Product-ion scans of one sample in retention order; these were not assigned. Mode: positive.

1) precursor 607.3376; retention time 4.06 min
120.0807, 7% | 133.0614, 7% | 136.0765, 15% | 155.0833, 18% | 183.1505, 25% | 185.1660, 21% | 211.1465, 6% | 213.0873, 22% | 213.1609, 17% | 215.1390, 4% | 217.1347, 19% | 229.1554, 5% | 230.1150, 100% | 231.1171, 16% | 233.1313, 5% | 240.1714, 7% | 245.1290, 13% | 252.1362, 10% | 261.1248, 9% | 337.2252, 33% | 338.2285, 7% | 358.2142, 5% | 365.2201, 18% | 366.2230, 5% | 376.2241, 7% | 399.2050, 7% | 408.1941, 4% | 594.3276, 5%

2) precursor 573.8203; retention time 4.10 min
110.0741, 43% | 116.0717, 42% | 120.0832, 30% | 126.0564, 28% | 155.0851, 29% | 167.1207, 31% | 171.1516, 76% | 183.1526, 44% | 187.1085, 36% | 195.1170, 30% | 197.0943, 29% | 199.1110, 29% | 199.1474, 49% | 211.1487, 29% | 215.1431, 35% | 217.1350, 49% | 227.1064, 31% | 229.1593, 91% | 245.1320, 28% | 251.1528, 31% | 344.1855, 21% | 425.2205, 22% | 426.2232, 24% | 426.7229, 28% | 455.2761, 22% | 474.7498, 100% | 475.2507, 43% | 475.7526, 21%

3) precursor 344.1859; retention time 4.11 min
84.0452, 17% | 84.0845, 12% | 93.0457, 17% | 95.0646, 15% | 110.0731, 100% | 111.0741, 17% | 120.0820, 17% | 121.0834, 12% | 129.1055, 38% | 130.0864, 24% | 132.0819, 14% | 147.1134, 17% | 151.0892, 11% | 161.1094, 14% | 183.1488, 10% | 195.0748, 14% | 211.0905, 11% | 226.1562, 12% | 231.1290, 10% | 240.1358, 13% | 248.1557, 15% | 250.1609, 12% | 266.1653, 21% | 271.1546, 12% | 274.1503, 11% | 298.1604, 11% | 324.1470, 11% | 341.1840, 12%

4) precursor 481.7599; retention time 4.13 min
102.0571, 4% | 110.0747, 6% | 116.0717, 5% | 120.0828, 100% | 121.0853, 10% | 143.1213, 15% | 169.1006, 6% | 169.1352, 5% | 171.1150, 4% | 183.1139, 4% | 183.1515, 5% | 197.1302, 4% | 199.1100, 22% | 217.1364, 38% | 218.1393, 5% | 223.1102, 19% | 227.1060, 39% | 228.1082, 7% | 229.1574, 7% | 244.1309, 7% | 245.1317, 24% | 246.1362, 7% | 298.1765, 5% | 299.1774, 4% | 326.1754, 15% | 342.1838, 4% | 374.1759, 4% | 471.2273, 12%

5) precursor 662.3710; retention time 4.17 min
101.0704, 5% | 120.0814, 6% | 148.0603, 6% | 169.1335, 5% | 181.0970, 4% | 197.1275, 7% | 199.1080, 9% | 209.0911, 5% | 217.1331, 5% | 244.1275, 6% | 245.1133, 100% | 246.1165, 11% | 296.1958, 6% | 297.1898, 4% | 298.1749, 21% | 342.1805, 14% | 355.1597, 6% | 369.2490, 5% | 397.2435, 19% | 398.2453, 5% | 427.2678, 6% | 455.2639, 11% | 472.2897, 5% | 496.3112, 19% | 497.3150, 5% | 583.3217, 17% | 584.3233, 7% | 593.3632, 4%

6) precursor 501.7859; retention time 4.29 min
86.0971, 13% | 120.0810, 20% | 127.0874, 17% | 136.0757, 68% | 155.0819, 43% | 183.1490, 11% | 185.1649, 48% | 186.1667, 6% | 211.1444, 7% | 213.1591, 25% | 217.1337, 56% | 218.1365, 9% | 229.1547, 100% | 230.1569, 19% | 233.1291, 12% | 235.1436, 6% | 240.1695, 6% | 245.1283, 50% | 246.1309, 5% | 252.1352, 7% | 261.1227, 18% | 268.1647, 9% | 286.1744, 27% | 337.2220, 8% | 383.2284, 32% | 384.2285, 7% | 399.2024, 15% | 408.1921, 7%

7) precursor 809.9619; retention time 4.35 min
195.1120, 5% | 197.1273, 5% | 200.1395, 7% | 211.1449, 4% | 215.1382, 3% | 228.1326, 3% | 229.1537, 8% | 263.1383, 43% | 264.1418, 8% | 308.1963, 4% | 326.2051, 3% | 360.1908, 100% | 361.1935, 29% | 459.2578, 4% | 537.3000, 4% | 638.3504, 7% | 639.3499, 5%

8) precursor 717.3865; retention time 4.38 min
120.0813, 11% | 169.1338, 45% | 197.1284, 12% | 217.1339, 7% | 245.1142, 100% | 246.1173, 14% | 268.2017, 6% | 292.1290, 10% | 296.1967, 9% | 310.1389, 23% | 342.1808, 23% | 358.2116, 7% | 381.2127, 31% | 382.2148, 7% | 409.2077, 52% | 410.2090, 14% | 427.2700, 7% | 455.2638, 20% | 472.2883, 8% | 480.2801, 10% | 486.2695, 7% | 508.2755, 39% | 509.2788, 10% | 555.3293, 9% | 583.3228, 43% | 584.3250, 16% | 607.3425, 10% | 682.3871, 7%

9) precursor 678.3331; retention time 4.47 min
116.0708, 6% | 183.1484, 48% | 184.1519, 9% | 211.1429, 50% | 212.1454, 7% | 229.1543, 11% | 240.0510, 6% | 258.0610, 14% | 263.1374, 3% | 325.1394, 100% | 326.1411, 18% | 326.2050, 21% | 327.2089, 4% | 353.1343, 48% | 354.1373, 12% | 450.1865, 11% | 563.2705, 8%

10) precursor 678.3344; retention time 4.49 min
116.0709, 11% | 183.1492, 58% | 184.1530, 5% | 211.1441, 52% | 212.1472, 6% | 229.1548, 14% | 240.0512, 6% | 258.0616, 14% | 325.1403, 100% | 326.1438, 18% | 326.2065, 28% | 327.1469, 3% | 327.2089, 5% | 353.1347, 63% | 354.1379, 11% | 450.1871, 9% | 451.1944, 3% | 563.2676, 5%

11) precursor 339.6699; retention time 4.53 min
95.0253, 14% | 110.0705, 6% | 116.0699, 31% | 140.0475, 10% | 146.0339, 7% | 163.0604, 7% | 166.1249, 6% | 167.0600, 79% | 185.0708, 73% | 194.0742, 6% | 194.1145, 7% | 195.0562, 13% | 199.0863, 6% | 209.0665, 6% | 212.0557, 24% | 212.0822, 10% | 213.0658, 24% | 214.0687, 5% | 231.1230, 24% | 240.0526, 32% | 241.0577, 7% | 257.0780, 16% | 258.0620, 77% | 259.0656, 9% | 296.1018, 26% | 307.1271, 6% | 325.1399, 100% | 326.1409, 17%

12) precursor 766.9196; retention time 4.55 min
169.1341, 56% | 197.1293, 25% | 199.1068, 29% | 227.1018, 46% | 229.1171, 21% | 229.1534, 11% | 245.1252, 17% | 292.1282, 21% | 296.1953, 15% | 310.1391, 36% | 342.1789, 23% | 344.1805, 75% | 345.1842, 20% | 381.2122, 53% | 382.2155, 14% | 409.2068, 100% | 410.2097, 21% | 427.2682, 15% | 455.2635, 26% | 472.2893, 16% | 480.2834, 25% | 486.2682, 11% | 508.2751, 61% | 509.2792, 17% | 555.3294, 13% | 583.3228, 61% | 584.3251, 24% | 607.3441, 13%

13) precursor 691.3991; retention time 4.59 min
120.0811, 43% | 167.1173, 20% | 169.1329, 21% | 183.1490, 32% | 195.1118, 22% | 197.1280, 27% | 199.1076, 59% | 211.1430, 41% | 217.1335, 37% | 227.1024, 92% | 229.1172, 26% | 229.1546, 21% | 245.1281, 39% | 247.1295, 22% | 308.1977, 25% | 342.1814, 54% | 344.1807, 87% | 358.2113, 25% | 409.2457, 18% | 427.2678, 37% | 455.2649, 49% | 456.2685, 20% | 472.2908, 29% | 486.2683, 21% | 583.3246, 100% | 584.3232, 28% | 620.3351, 18% | 638.3502, 19%

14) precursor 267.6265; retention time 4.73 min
81.0496, 4% | 83.0626, 4% | 93.0441, 8% | 95.0602, 4% | 96.0802, 3% | 103.0553, 5% | 110.0716, 54% | 111.0879, 3% | 120.0828, 6% | 121.0666, 10% | 130.0873, 6% | 140.0490, 27% | 141.0523, 5% | 166.0518, 4% | 167.0597, 100% | 168.0628, 22% | 178.1333, 11% | 181.0754, 6% | 181.1034, 4% | 185.0707, 76% | 186.0772, 18% | 195.0554, 15% | 212.0797, 8% | 213.0658, 16% | 223.1600, 4% | 262.1313, 8%

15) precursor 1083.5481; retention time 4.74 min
155.0809, 13% | 167.0828, 9% | 211.1464, 10% | 215.1370, 11% | 226.1134, 11% | 229.1534, 20% | 230.1099, 11% | 244.1287, 22% | 245.1217, 14% | 261.1224, 12% | 314.1756, 11% | 326.2083, 12% | 337.2216, 13% | 340.1632, 10% | 342.1868, 13% | 344.1836, 15% | 360.1953, 11% | 365.2178, 17% | 383.2256, 10% | 475.2184, 14% | 577.2944, 8% | 583.3163, 18% | 609.3379, 24% | 719.3290, 15% | 839.4230, 11% | 971.5213, 7% | 1055.5466, 11% | 1083.5463, 100%

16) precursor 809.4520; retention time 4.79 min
147.0756, 7% | 169.1342, 6% | 211.1224, 6% | 227.1021, 6% | 229.1530, 8% | 239.1741, 6% | 244.1287, 100% | 245.1313, 10% | 293.1848, 12% | 324.2050, 20% | 342.2168, 5% | 352.2007, 19% | 353.2072, 5% | 370.2087, 7% | 419.2636, 7% | 432.1338, 5% | 440.2502, 12% | 449.2545, 6% | 520.3273, 11% | 548.3217, 33% | 549.3242, 13% | 550.3225, 5% | 566.3327, 5% | 662.3834, 12% | 663.3893, 5% | 791.4435, 39% | 792.4464, 25% | 793.4439, 5%

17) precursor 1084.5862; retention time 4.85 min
199.1063, 8% | 227.1025, 24% | 296.1965, 8% | 312.1524, 8% | 337.2180, 10% | 342.1771, 13% | 344.1812, 100% | 345.1844, 21% | 365.2182, 12% | 409.2438, 9% | 455.2630, 8% | 472.2360, 9% | 472.2893, 7% | 537.2969, 10% | 577.2949, 8% | 583.3221, 29% | 584.3228, 14% | 594.3219, 8% | 620.3394, 8% | 638.3458, 21% | 719.3397, 8% | 848.4464, 9% | 849.4480, 7% | 926.4910, 36% | 927.4923, 16% | 1025.5500, 7% | 1032.6018, 12% | 1033.6012, 12%

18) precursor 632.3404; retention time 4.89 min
110.0707, 20% | 120.0811, 39% | 167.1188, 24% | 183.1135, 18% | 183.1474, 24% | 195.1073, 28% | 199.1055, 24% | 209.1254, 15% | 211.1234, 18% | 217.1355, 24% | 227.1012, 100% | 229.1165, 50% | 229.1544, 30% | 230.1184, 20% | 244.1353, 18% | 245.1228, 16% | 245.1637, 15% | 310.1893, 27% | 314.1856, 27% | 338.1856, 48% | 342.1796, 52% | 343.1805, 17% | 344.1831, 93% | 345.1801, 16% | 427.2682, 35% | 454.2168, 16% | 455.2637, 35% | 583.3232, 25%

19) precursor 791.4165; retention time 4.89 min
84.0441, 5% | 110.0700, 6% | 157.0993, 6% | 183.1491, 40% | 184.1515, 7% | 211.1440, 17% | 227.1024, 5% | 229.1545, 100% | 230.1126, 5% | 230.1608, 16% | 244.1282, 9% | 258.0624, 12% | 325.1402, 66% | 326.1422, 11% | 326.2048, 7% | 327.2132, 5% | 342.2362, 6% | 344.1810, 7% | 353.1345, 57% | 354.1376, 12% | 427.2979, 6% | 439.2940, 20% | 440.2941, 7% | 450.1862, 16% | 535.2684, 7% | 563.2676, 14% | 564.2801, 7% | 791.4094, 11%

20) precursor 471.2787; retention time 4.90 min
110.0707, 14% | 110.0962, 20% | 116.0719, 8% | 118.0811, 6% | 129.1029, 10% | 138.0904, 5% | 139.0492, 5% | 153.1060, 11% | 155.1175, 8% | 167.1174, 14% | 195.1107, 13% | 199.1093, 13% | 213.0657, 6% | 213.1217, 8% | 223.1796, 30% | 224.1856, 6% | 231.1189, 5% | 266.1281, 6% | 269.1850, 100% | 270.1889, 20% | 280.1450, 8% | 284.1216, 6% | 301.1732, 5% | 312.1907, 61% | 313.1931, 14% | 326.2069, 16% | 358.1966, 20% | 471.2757, 7%

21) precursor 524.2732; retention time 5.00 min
86.0938, 26% | 110.0709, 46% | 120.0819, 64% | 127.0843, 19% | 129.1004, 35% | 183.1503, 29% | 229.1551, 89% | 242.1391, 19% | 245.1276, 39% | 246.1269, 21% | 251.1228, 18% | 252.0845, 17% | 261.1570, 21% | 266.1285, 100% | 267.1339, 25% | 273.1208, 17% | 286.1750, 24% | 293.1313, 18% | 294.1269, 27% | 297.0243, 18% | 325.2280, 21% | 328.2129, 20% | 333.2013, 19% | 385.0876, 23% | 392.1693, 29% | 393.2122, 21% | 420.1916, 18% | 517.2428, 27%

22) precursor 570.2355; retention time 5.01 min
84.0817, 14% | 116.0682, 21% | 120.0808, 12% | 127.0867, 13% | 129.1026, 13% | 167.0566, 13% | 213.0679, 19% | 217.0781, 11% | 225.1360, 12% | 226.1209, 12% | 227.1063, 12% | 229.1541, 32% | 250.0971, 100% | 251.1030, 17% | 252.0718, 13% | 278.0924, 29% | 279.0959, 17% | 280.1439, 15% | 286.1782, 13% | 295.1943, 12% | 298.1064, 11% | 314.0994, 11% | 324.2043, 20% | 342.0863, 33% | 343.0940, 13% | 352.2007, 13% | 374.1124, 12% | 506.2426, 27%

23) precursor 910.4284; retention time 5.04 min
86.0937, 4% | 116.0759, 6% | 147.0722, 4% | 183.1428, 4% | 187.1059, 4% | 200.1443, 3% | 215.1375, 4% | 217.1207, 5% | 227.0984, 4% | 229.1899, 3% | 234.1303, 4% | 244.1288, 3% | 286.1753, 4% | 314.1659, 3% | 325.1960, 3% | 326.2068, 6% | 346.1878, 4% | 360.1673, 4% | 383.2255, 5% | 384.2285, 3% | 463.1623, 4% | 514.1877, 4% | 622.0375, 3% | 704.8023, 4% | 739.3489, 3% | 797.3484, 8% | 798.3447, 6% | 910.4269, 100%

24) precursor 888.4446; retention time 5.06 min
86.0993, 27% | 155.0790, 22% | 159.1205, 14% | 183.1481, 16% | 211.1498, 30% | 215.1384, 17% | 217.1346, 15% | 229.1540, 74% | 230.1136, 23% | 244.1249, 15% | 245.1172, 18% | 286.1721, 21% | 294.1276, 13% | 314.1746, 16% | 316.1822, 17% | 326.2007, 22% | 331.1604, 13% | 344.1815, 46% | 359.1597, 17% | 360.1991, 19% | 383.2277, 100% | 384.2260, 26% | 475.2622, 17% | 557.5421, 14% | 589.1976, 15% | 636.5251, 13% | 774.4151, 13% | 781.0505, 13%

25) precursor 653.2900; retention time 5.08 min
155.0819, 9% | 197.1635, 9% | 212.0810, 10% | 213.0667, 12% | 217.1162, 67% | 218.1217, 9% | 229.1541, 13% | 230.1158, 11% | 230.1592, 16% | 244.1264, 12% | 266.1303, 11% | 281.1298, 15% | 296.1024, 51% | 297.1055, 8% | 298.1158, 10% | 298.1543, 20% | 299.1376, 8% | 299.1589, 11% | 303.1814, 8% | 324.0967, 100% | 325.0989, 36% | 326.1521, 12% | 326.2074, 27% | 349.2023, 9% | 426.2219, 8% | 437.1810, 10% | 459.1894, 9% | 622.0275, 9%

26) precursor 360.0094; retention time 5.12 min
84.0787, 10% | 93.0435, 11% | 99.0466, 10% | 110.0690, 11% | 113.0735, 10% | 123.0652, 12% | 129.1046, 19% | 167.0601, 100% | 168.0637, 13% | 169.0805, 14% | 173.0922, 10% | 183.1078, 10% | 185.0726, 49% | 195.0529, 56% | 195.1090, 15% | 213.0618, 25% | 221.1162, 10% | 225.1006, 10% | 246.0862, 11% | 253.1142, 10% | 288.1610, 10% | 296.0759, 10% | 296.2036, 10% | 298.1007, 13% | 311.1410, 11% | 314.1199, 13% | 325.1566, 10% | 349.2010, 14%

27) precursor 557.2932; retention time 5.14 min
110.0714, 23% | 129.1014, 27% | 136.0745, 24% | 170.1184, 41% | 176.1233, 19% | 183.1499, 27% | 201.1242, 21% | 212.0803, 19% | 212.1439, 24% | 213.0694, 27% | 229.1523, 29% | 230.1193, 22% | 263.1386, 100% | 264.1432, 35% | 266.1358, 21% | 280.1429, 65% | 281.1498, 21% | 282.1426, 30% | 295.1607, 23% | 296.1679, 19% | 300.1408, 23% | 302.1412, 23% | 308.1402, 47% | 309.1366, 22% | 341.2218, 19% | 351.1177, 21% | 360.1899, 58% | 361.1926, 26%

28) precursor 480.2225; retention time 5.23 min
110.0756, 3% | 167.0608, 7% | 185.0701, 9% | 187.1075, 4% | 195.0536, 5% | 213.0654, 12% | 238.0958, 6% | 248.1178, 10% | 252.0827, 4% | 266.0896, 5% | 266.1281, 100% | 267.1318, 23% | 294.1207, 5%

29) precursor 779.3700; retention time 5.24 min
198.1231, 3% | 226.1179, 11% | 280.1434, 50% | 281.1453, 9% | 308.1388, 100% | 309.1410, 20% | 310.1428, 4% | 355.1573, 6% | 472.2388, 14% | 473.2416, 5%

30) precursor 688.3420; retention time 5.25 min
116.0685, 10% | 129.1021, 9% | 130.0497, 5% | 183.1490, 44% | 184.1513, 8% | 211.1440, 44% | 212.1490, 7% | 213.0888, 4% | 229.1520, 7% | 240.0754, 8% | 250.0591, 4% | 268.0717, 12% | 269.1128, 4% | 284.0652, 4% | 312.1657, 5% | 326.2065, 20% | 327.2105, 8% | 335.1488, 100% | 335.1993, 4% | 336.1514, 21% | 342.1865, 4% | 363.1442, 51% | 364.1481, 19% | 365.1427, 4% | 460.1959, 12% | 461.1973, 6% | 474.2228, 4% | 565.2755, 4%

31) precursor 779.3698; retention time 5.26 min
226.1178, 12% | 280.1434, 70% | 281.1476, 15% | 308.1382, 100% | 309.1418, 21% | 355.1588, 5% | 472.2355, 13% | 473.2433, 5%

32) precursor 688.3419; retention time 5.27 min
116.0703, 13% | 183.1487, 42% | 184.1526, 5% | 199.1082, 5% | 211.1428, 43% | 212.1049, 5% | 212.1492, 10% | 215.1288, 5% | 227.1068, 5% | 229.1548, 15% | 245.1304, 4% | 263.1393, 5% | 268.0706, 12% | 268.1142, 6% | 326.2080, 30% | 327.2003, 7% | 332.1707, 5% | 335.1480, 100% | 336.1519, 34% | 363.1428, 75% | 363.1996, 5% | 364.1432, 12% | 460.1948, 15% | 462.2028, 8% | 573.2936, 6% | 602.0295, 5% | 622.0392, 5% | 640.2823, 5%

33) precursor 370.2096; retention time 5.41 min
86.0993, 20% | 154.9410, 17% | 167.0582, 67% | 183.0596, 21% | 185.0699, 51% | 188.0455, 56% | 195.0537, 37% | 205.0649, 35% | 206.0547, 31% | 211.0501, 36% | 213.0669, 26% | 229.0602, 18% | 231.1212, 21% | 236.0803, 53% | 237.0848, 27% | 247.9346, 18% | 268.0787, 18% | 270.9682, 16% | 273.1359, 80% | 274.1302, 23% | 278.1305, 45% | 288.9806, 22% | 296.1356, 17% | 301.1273, 21% | 306.1239, 69% | 324.1327, 100% | 325.1328, 22% | 352.1251, 33%

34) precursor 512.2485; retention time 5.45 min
110.0702, 5% | 129.1015, 4% | 159.0879, 3% | 183.1443, 3% | 185.0685, 13% | 212.0806, 12% | 213.0663, 9% | 214.0637, 3% | 229.1618, 3% | 244.1684, 4% | 262.1344, 3% | 280.1440, 100% | 281.1479, 20% | 282.1493, 3% | 308.1378, 31% | 309.1438, 6% | 314.1294, 4%

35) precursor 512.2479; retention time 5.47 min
185.0685, 9% | 212.0803, 14% | 213.0656, 9% | 214.0705, 3% | 266.1250, 4% | 280.1446, 100% | 281.1470, 17% | 308.1378, 24% | 309.1427, 7% | 314.1234, 3%

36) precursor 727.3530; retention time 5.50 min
116.0691, 11% | 159.0880, 4% | 183.1488, 52% | 184.1490, 10% | 198.1445, 4% | 211.1432, 57% | 212.1464, 8% | 229.1523, 17% | 261.0780, 10% | 263.1420, 5% | 274.2485, 5% | 284.1205, 4% | 289.0697, 9% | 296.2198, 4% | 307.0797, 14% | 308.0827, 4% | 326.2056, 27% | 327.2115, 6% | 374.1602, 100% | 375.1640, 32% | 376.1672, 10% | 402.1526, 53% | 403.1582, 13% | 486.2496, 4% | 499.2028, 17% | 552.2933, 5% | 612.2812, 4% | 625.9680, 4%

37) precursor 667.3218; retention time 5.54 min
185.0721, 4% | 195.0560, 4% | 264.1129, 91% | 265.1162, 20% | 266.1185, 3% | 292.1073, 100% | 293.1098, 18% | 622.0258, 4%

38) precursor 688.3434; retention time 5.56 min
116.0712, 9% | 183.1489, 62% | 184.1522, 6% | 211.1438, 63% | 212.1479, 9% | 229.1546, 9% | 250.0600, 7% | 268.0709, 23% | 269.0747, 3% | 326.2055, 22% | 327.2078, 5% | 335.1491, 100% | 336.1518, 17% | 363.1434, 54% | 364.1468, 11% | 460.1954, 16% | 461.1997, 5% | 573.2816, 5%

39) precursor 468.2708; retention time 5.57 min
98.9844, 33% | 109.0624, 17% | 117.0554, 67% | 133.0668, 18% | 146.0609, 17% | 155.0108, 100% | 173.0216, 47% | 184.0737, 22% | 197.0207, 44% | 198.0606, 24% | 207.0391, 18% | 235.2060, 48% | 257.1138, 22% | 278.1335, 17% | 278.2474, 26% | 289.0927, 18% | 293.0979, 21% | 297.0792, 19% | 309.2443, 21% | 319.0732, 17% | 324.1385, 23% | 327.2520, 62% | 358.9899, 16% | 363.7092, 18% | 365.7287, 17% | 382.1696, 19% | 389.2130, 25% | 407.2131, 18%

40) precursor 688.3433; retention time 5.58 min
116.0704, 13% | 183.1487, 87% | 184.1520, 7% | 211.1439, 57% | 212.1459, 9% | 229.1562, 6% | 250.0590, 13% | 268.0701, 21% | 269.0748, 4% | 326.2058, 23% | 327.2067, 5% | 335.1490, 100% | 336.1519, 20% | 363.1434, 70% | 364.1456, 14% | 460.1963, 16% | 461.1999, 5%

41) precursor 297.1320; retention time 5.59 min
96.9942, 9% | 105.0688, 18% | 107.0865, 9% | 110.0699, 12% | 111.0957, 8% | 112.9894, 10% | 117.9608, 10% | 121.0822, 9% | 123.0808, 10% | 129.0686, 9% | 133.0655, 100% | 134.0656, 27% | 141.0691, 12% | 145.0988, 16% | 146.1017, 15% | 151.0637, 8% | 170.9130, 10% | 172.1313, 8% | 207.0487, 9% | 211.1298, 9% | 212.0949, 11% | 229.1239, 9% | 235.1262, 8% | 237.1268, 8% | 244.1662, 8% | 268.0547, 9% | 281.1750, 10% | 288.1337, 9%

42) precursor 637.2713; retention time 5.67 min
81.0706, 6% | 110.0710, 20% | 129.1007, 8% | 135.1191, 7% | 179.1062, 7% | 205.0987, 6% | 211.1455, 8% | 219.2102, 7% | 229.1540, 11% | 230.1117, 6% | 251.0314, 8% | 266.1293, 6% | 267.1454, 6% | 292.2136, 6% | 306.0222, 6% | 311.2564, 100% | 312.2556, 32% | 369.2112, 6% | 413.1508, 8% | 420.2108, 6% | 435.2606, 7% | 437.1874, 11% | 438.1891, 6% | 462.2700, 6% | 505.6999, 6% | 535.8344, 8% | 560.3384, 7% | 631.8150, 6%

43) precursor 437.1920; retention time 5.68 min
107.0848, 10% | 110.0694, 13% | 120.0302, 10% | 140.0415, 10% | 140.1097, 8% | 148.1195, 10% | 152.0792, 9% | 156.1135, 18% | 166.0803, 9% | 189.0869, 8% | 206.1362, 8% | 211.1418, 8% | 215.1510, 9% | 226.1171, 9% | 240.0804, 13% | 253.0669, 10% | 267.9126, 8% | 272.1393, 11% | 273.1591, 11% | 276.0421, 10% | 277.0172, 8% | 293.1760, 9% | 319.1617, 9% | 326.0916, 8% | 339.1234, 9% | 362.6748, 10% | 395.2051, 9% | 437.1918, 100%

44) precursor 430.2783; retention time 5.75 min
95.0870, 8% | 120.0811, 8% | 126.0557, 8% | 133.0651, 100% | 134.0674, 11% | 134.0972, 8% | 137.1329, 7% | 138.0542, 11% | 139.0570, 7% | 142.0883, 7% | 149.1058, 7% | 151.0856, 7% | 158.1066, 6% | 173.1263, 7% | 181.0801, 8% | 197.1272, 7% | 217.0445, 6% | 234.1372, 6% | 285.1216, 8% | 286.1163, 6% | 286.1865, 6% | 306.0466, 7% | 330.1025, 7% | 330.2073, 7% | 365.7171, 7% | 385.1811, 6% | 411.7137, 7% | 412.1171, 6%

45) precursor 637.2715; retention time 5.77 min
98.9866, 4% | 155.0097, 19% | 173.0210, 5% | 211.0380, 7% | 219.2122, 4% | 229.0487, 4% | 234.9761, 5% | 247.0558, 6% | 291.0018, 8% | 311.2574, 100% | 312.2625, 29%

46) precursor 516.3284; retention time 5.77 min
84.0842, 16% | 95.0910, 15% | 97.0999, 11% | 110.0709, 11% | 124.9988, 100% | 130.1026, 19% | 143.0187, 14% | 169.0273, 50% | 187.0365, 12% | 203.0298, 11% | 205.0361, 11% | 235.1363, 12% | 257.0785, 26% | 268.1829, 12% | 275.0959, 12% | 299.0558, 17% | 301.1042, 22% | 301.2668, 11% | 319.1140, 34% | 331.1255, 12% | 376.1337, 11% | 380.1691, 11% | 435.1115, 11% | 435.2358, 14% | 473.2835, 93% | 473.3448, 13% | 474.2890, 21% | 516.3253, 54%

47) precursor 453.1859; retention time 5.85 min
77.0369, 5% | 83.0865, 6% | 86.0956, 16% | 99.0408, 5% | 111.0852, 5% | 116.0781, 6% | 121.9916, 5% | 129.0671, 5% | 134.9790, 5% | 135.0691, 5% | 140.1451, 5% | 167.0398, 6% | 175.1149, 5% | 179.0610, 5% | 191.1150, 5% | 195.9541, 5% | 198.1809, 6% | 270.1553, 5% | 280.2624, 6% | 281.2715, 5% | 314.1302, 10% | 352.3247, 5% | 393.2111, 5% | 396.2433, 5% | 408.1160, 5% | 424.3528, 5% | 451.1541, 7% | 453.1863, 100%

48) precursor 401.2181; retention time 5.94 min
105.0330, 29% | 115.9587, 15% | 117.9612, 10% | 119.0827, 8% | 132.1011, 8% | 132.1306, 8% | 165.1365, 7% | 166.0855, 9% | 166.1222, 8% | 171.9514, 8% | 229.1564, 15% | 231.1253, 8% | 243.9365, 10% | 250.0598, 25% | 251.0568, 8% | 259.1273, 11% | 268.0727, 22% | 269.0699, 11% | 271.9230, 8% | 279.0868, 11% | 285.1822, 10% | 293.1557, 9% | 335.1492, 100% | 336.1560, 27% | 354.6531, 8% | 363.1445, 30% | 393.9629, 8% | 399.3037, 10%

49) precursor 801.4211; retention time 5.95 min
110.0749, 6% | 163.1095, 6% | 166.0881, 5% | 183.1473, 30% | 211.1435, 14% | 213.1673, 5% | 229.1543, 100% | 230.1149, 5% | 230.1575, 10% | 256.2279, 8% | 268.0731, 8% | 311.2593, 6% | 335.1495, 58% | 336.1466, 14% | 342.2406, 6% | 359.1857, 6% | 363.1455, 57% | 364.1479, 12% | 410.2029, 5% | 437.1857, 8% | 439.2861, 13% | 440.2921, 13% | 460.1947, 22% | 460.3235, 5% | 461.2025, 6% | 497.2456, 5% | 516.2366, 5% | 573.2805, 8%

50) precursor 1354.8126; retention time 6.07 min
311.2580, 20% | 312.2600, 4% | 434.2656, 12% | 452.2773, 100% | 453.2802, 22% | 454.2813, 4% | 903.5428, 3%

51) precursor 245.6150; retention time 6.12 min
98.0601, 25% | 98.9536, 11% | 98.9775, 11% | 109.0624, 10% | 110.0736, 11% | 118.9218, 24% | 120.0802, 48% | 124.0830, 15% | 125.0714, 11% | 136.9305, 100% | 138.9289, 10% | 140.0299, 11% | 145.0872, 11% | 154.0720, 28% | 154.9406, 40% | 164.1164, 10% | 165.1136, 11% | 172.1251, 11% | 172.9501, 38% | 173.0872, 12% | 175.0646, 12% | 180.1507, 11% | 183.0785, 11% | 190.9624, 10% | 192.9530, 29% | 197.1442, 11% | 231.0808, 12% | 232.0064, 10%

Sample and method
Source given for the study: environmental samples
Acquired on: maXis
Preparation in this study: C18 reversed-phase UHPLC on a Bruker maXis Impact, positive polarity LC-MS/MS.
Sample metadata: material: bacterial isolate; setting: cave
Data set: Cave Bacteria Metabolic Profiling
